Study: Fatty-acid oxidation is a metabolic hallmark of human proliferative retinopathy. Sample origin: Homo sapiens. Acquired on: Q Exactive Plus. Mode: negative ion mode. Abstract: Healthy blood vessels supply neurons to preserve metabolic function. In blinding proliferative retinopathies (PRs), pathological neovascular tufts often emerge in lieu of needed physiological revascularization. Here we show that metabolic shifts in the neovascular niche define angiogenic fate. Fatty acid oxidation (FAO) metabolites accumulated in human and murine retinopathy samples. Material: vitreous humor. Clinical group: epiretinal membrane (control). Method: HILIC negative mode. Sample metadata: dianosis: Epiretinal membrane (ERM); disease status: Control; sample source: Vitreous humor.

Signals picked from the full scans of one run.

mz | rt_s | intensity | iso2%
89.024 | 83 | 2.8e6 | -
165.077 | 83 | 2.5e6 | -
76.970 | 83 | 3.1e6 | -
101.024 | 83 | 2.1e6 | -
123.012 | 84 | 2.3e6 | -
101.024 | 85 | 2.1e6 | -
163.061 | 87 | 2.9e7 | -
223.028 | 87 | 4.9e6 | -
101.024 | 87 | 2.0e6 | -
89.024 | 87 | 2.2e6 | -
164.065 | 88 | 2.0e6 | -
223.082 | 89 | 1.2e7 | -
327.130 | 89 | 4.8e6 | -
89.024 | 89 | 3.0e6 | -
101.024 | 91 | 2.3e6 | -
94.981 | 92 | 2.0e6 | -
89.024 | 93 | 4.4e6 | -
101.024 | 93 | 2.4e6 | -
89.024 | 95 | 5.2e6 | -
151.061 | 96 | 7.1e6 | 1
94.981 | 96 | 2.2e6 | -
71.014 | 97 | 2.7e6 | -
113.024 | 98 | 3.7e6 | -
71.014 | 98 | 2.9e6 | -
89.024 | 99 | 7.7e6 | -
94.981 | 99 | 2.1e6 | -
108.996 | 99 | 4.7e6 | -
94.981 | 100 | 2.0e6 | -
243.062 | 101 | 4.1e6 | -
89.024 | 101 | 9.3e6 | -
113.024 | 101 | 4.8e6 | -
89.024 | 102 | 1.1e7 | -
113.024 | 102 | 6.2e6 | -
113.024 | 103 | 6.8e6 | -
89.024 | 103 | 1.3e7 | -
143.035 | 103 | 3.2e6 | -
89.024 | 104 | 1.4e7 | -
113.024 | 104 | 8.9e6 | -
113.024 | 106 | 1.2e7 | -
181.072 | 107 | 1.3e7 | -
71.014 | 107 | 7.1e6 | -
87.009 | 109 | 2.1e6 | -
89.024 | 109 | 3.2e7 | -
85.029 | 110 | 3.8e6 | -
180.060 | 110 | 4.7e6 | -
71.014 | 111 | 1.3e7 | -
85.029 | 111 | 4.1e6 | -
85.029 | 113 | 5.3e6 | -
87.009 | 113 | 3.6e6 | -
89.024 | 114 | 6.0e7 | -
71.014 | 114 | 1.9e7 | -
85.029 | 114 | 5.7e6 | -
87.009 | 115 | 4.1e6 | -
89.024 | 115 | 6.2e7 | -
101.024 | 116 | 2.7e7 | -
85.029 | 116 | 6.7e6 | -
95.014 | 116 | 3.1e6 | -
71.014 | 116 | 1.8e7 | -
125.024 | 117 | 2.1e6 | -
87.009 | 117 | 4.7e6 | -
95.014 | 117 | 3.3e6 | -
89.024 | 117 | 7.2e7 | -
85.029 | 117 | 7.6e6 | -
107.035 | 118 | 2.1e6 | -
119.035 | 119 | 3.8e7 | -
143.035 | 119 | 2.3e7 | 1
89.024 | 119 | 7.8e7 | 1
113.024 | 119 | 4.4e7 | -
71.014 | 119 | 2.5e7 | -
215.033 | 120 | 2.1e7 | -
401.076 | 120 | 1.0e7 | -
95.014 | 120 | 3.7e6 | -
125.024 | 120 | 2.3e6 | -
179.056 | 120 | 1.4e8 | 1
131.035 | 120 | 1.0e7 | -
383.066 | 120 | 7.7e6 | 3
87.009 | 120 | 5.4e6 | -
89.024 | 120 | 7.3e7 | -
359.120 | 120 | 9.5e6 | -
239.077 | 120 | 7.9e6 | -
101.024 | 120 | 3.2e7 | 1
95.014 | 120 | 3.5e6 | -
71.014 | 121 | 2.4e7 | -
149.046 | 121 | 6.5e6 | -
89.024 | 121 | 7.4e7 | -
101.024 | 121 | 3.3e7 | -
161.046 | 121 | 3.2e7 | -
85.029 | 122 | 7.5e6 | -
217.030 | 122 | 7.2e6 | -
367.106 | 122 | 7.1e6 | -
95.014 | 122 | 3.7e6 | -
125.024 | 122 | 2.4e6 | -
90.028 | 122 | 2.4e6 | -
85.029 | 124 | 5.9e6 | -
95.014 | 124 | 3.0e6 | -
89.024 | 124 | 6.7e7 | -
119.035 | 124 | 2.8e7 | -
71.014 | 124 | 1.8e7 | -
89.024 | 125 | 4.4e7 | -
87.009 | 126 | 3.5e6 | -
243.062 | 131 | 9.8e6 | -
94.981 | 131 | 2.4e6 | -
108.996 | 132 | 4.1e6 | -
94.981 | 132 | 2.6e6 | -
119.035 | 133 | 2.4e6 | -
94.981 | 134 | 3.0e6 | -
89.024 | 137 | 3.3e6 | -
94.981 | 138 | 3.2e6 | -
108.996 | 138 | 4.9e6 | -
94.981 | 139 | 3.1e6 | -
285.047 | 140 | 2.1e6 | -
94.981 | 141 | 3.3e6 | -
172.958 | 141 | 1.1e7 | -
186.974 | 141 | 9.4e6 | -
154.947 | 141 | 3.1e6 | -
94.981 | 142 | 3.1e6 | -
94.981 | 143 | 3.1e6 | -
172.958 | 146 | 1.1e7 | -
94.981 | 146 | 3.0e6 | -
131.091 | 146 | 3.3e6 | -
146.082 | 146 | 2.2e6 | -
239.077 | 146 | 5.3e6 | -
130.087 | 147 | 5.8e7 | 1
94.981 | 147 | 2.8e6 | -
179.057 | 148 | 2.2e7 | -
108.996 | 148 | 4.0e6 | -
94.981 | 148 | 3.1e6 | -
88.040 | 149 | 2.5e6 | -
94.981 | 150 | 3.0e6 | -
131.091 | 150 | 2.7e6 | -
89.024 | 150 | 2.3e6 | -
88.040 | 150 | 2.8e6 | -
108.996 | 151 | 3.8e6 | -
176.043 | 154 | 2.6e6 | -
94.981 | 155 | 2.4e6 | -
89.024 | 155 | 2.3e6 | -
175.043 | 155 | 5.2e7 | 4
200.989 | 155 | 2.1e6 | -
108.996 | 157 | 3.1e6 | -
207.070 | 157 | 1.9e7 | 4
193.054 | 157 | 9.0e6 | -
127.001 | 157 | 2.9e6 | -
248.973 | 159 | 1.2e7 | -
328.144 | 160 | 2.2e6 | -
342.159 | 160 | 2.3e6 | -
184.059 | 161 | 2.7e6 | -
116.072 | 161 | 6.1e7 | -
117.075 | 161 | 3.4e6 | -
170.080 | 161 | 2.1e6 | -
255.133 | 161 | 3.1e6 | -
198.075 | 162 | 1.7e7 | -
117.075 | 162 | 3.1e6 | -
117.075 | 163 | 2.8e6 | -
127.001 | 165 | 9.6e6 | -
113.022 | 166 | 2.8e6 | -
265.148 | 168 | 3.3e6 | 5
141.011 | 168 | 2.7e6 | -
99.006 | 168 | 2.0e6 | -
113.022 | 169 | 2.4e6 | -
127.001 | 170 | 1.2e7 | -
142.020 | 172 | 2.0e7 | -
141.011 | 172 | 3.5e6 | -
127.001 | 173 | 1.3e7 | -
141.022 | 173 | 3.4e6 | -
141.011 | 175 | 3.3e6 | -
148.044 | 176 | 2.9e6 | -
99.006 | 176 | 2.3e6 | -
127.001 | 176 | 1.3e7 | -
230.047 | 178 | 2.9e6 | -
148.044 | 179 | 3.0e6 | -
127.001 | 179 | 1.3e7 | -
164.072 | 180 | 3.1e6 | -
141.011 | 181 | 3.7e6 | -
246.075 | 182 | 4.7e6 | -
88.040 | 182 | 4.1e6 | -
164.072 | 183 | 1.1e7 | -
88.040 | 183 | 5.7e6 | -
88.040 | 185 | 6.5e6 | -
187.007 | 185 | 7.8e6 | -
170.044 | 185 | 6.6e6 | -
141.012 | 185 | 3.5e6 | -
283.264 | 185 | 2.4e6 | -
88.040 | 186 | 6.2e6 | -
127.001 | 186 | 1.4e7 | -
141.012 | 188 | 4.3e6 | -
306.027 | 188 | 5.8e6 | -
99.006 | 188 | 2.3e6 | -
307.098 | 188 | 3.5e6 | -
141.022 | 189 | 3.5e6 | -
388.030 | 190 | 4.5e6 | -
715.042 | 190 | 3.2e6 | -
255.233 | 190 | 3.1e6 | -
373.011 | 190 | 2.8e6 | -
141.017 | 191 | 5.7e8 | -
305.023 | 191 | 6.3e7 | -
223.020 | 191 | 5.4e7 | 1
387.026 | 191 | 4.3e7 | -
469.030 | 191 | 2.3e7 | 4
127.001 | 191 | 1.4e7 | -
551.032 | 191 | 1.3e7 | -
